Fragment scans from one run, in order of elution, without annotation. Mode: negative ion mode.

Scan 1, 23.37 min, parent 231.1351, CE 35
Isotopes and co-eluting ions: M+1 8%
187.023	999

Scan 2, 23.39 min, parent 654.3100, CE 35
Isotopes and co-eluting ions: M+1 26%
215.118	110
310.258	111
376.312	141
392.406	85
420.295	158
438.336	183
458.381	267
489.293	67
567.447	411
592.386	377
606.325	55
624.423	76
635.415	42
636.352	999

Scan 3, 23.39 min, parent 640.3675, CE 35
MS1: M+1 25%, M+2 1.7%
596.409	999

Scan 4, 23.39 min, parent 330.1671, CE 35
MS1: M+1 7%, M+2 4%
127.991	369
130.053	120
146.048	56
181.021	223
199.133	42
201.068	999
229.141	43
243.209	81
268.170	47
286.188	805
300.238	344
312.185	125

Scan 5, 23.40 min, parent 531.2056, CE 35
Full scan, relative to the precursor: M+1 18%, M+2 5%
242.105	41
414.188	387
415.298	42
513.284	999
514.279	194

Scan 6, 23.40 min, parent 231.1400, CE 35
187.069	999

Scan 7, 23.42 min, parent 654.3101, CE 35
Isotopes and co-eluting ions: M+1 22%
206.159	44
215.124	124
224.085	46
310.262	109
376.348	131
377.388	50
392.311	73
420.252	139
438.354	239
440.335	41
458.216	314
489.341	78
567.372	387
592.431	370
606.318	84
624.460	88
636.311	999

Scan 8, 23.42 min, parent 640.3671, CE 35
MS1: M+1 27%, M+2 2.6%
596.401	999

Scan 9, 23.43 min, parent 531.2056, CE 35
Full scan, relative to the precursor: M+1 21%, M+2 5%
242.073	43
316.291	49
414.234	407
415.166	100
513.273	999
514.288	418

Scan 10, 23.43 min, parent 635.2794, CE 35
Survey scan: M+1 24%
221.104	102
239.078	52
257.199	101
377.270	221
488.207	57
506.251	999
591.399	99
593.347	108
616.450	154
617.371	330
618.366	155

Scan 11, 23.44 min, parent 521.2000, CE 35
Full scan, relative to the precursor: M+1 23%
224.148	180
242.052	581
260.143	101
278.212	42
406.231	172
485.133	115
486.164	64
490.331	333
491.386	136
502.252	213
503.292	999
504.338	252

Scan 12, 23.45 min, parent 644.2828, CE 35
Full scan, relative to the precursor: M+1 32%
529.333	40
591.308	48
599.351	92
600.415	75
609.357	539
625.560	141
626.387	999
627.285	67

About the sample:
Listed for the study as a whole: food metagenome, blank sample
Instrument: LTQ-FT (Thermo Fisher Scientific)
Run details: food: Natto; organism: food metagenome
Dataset: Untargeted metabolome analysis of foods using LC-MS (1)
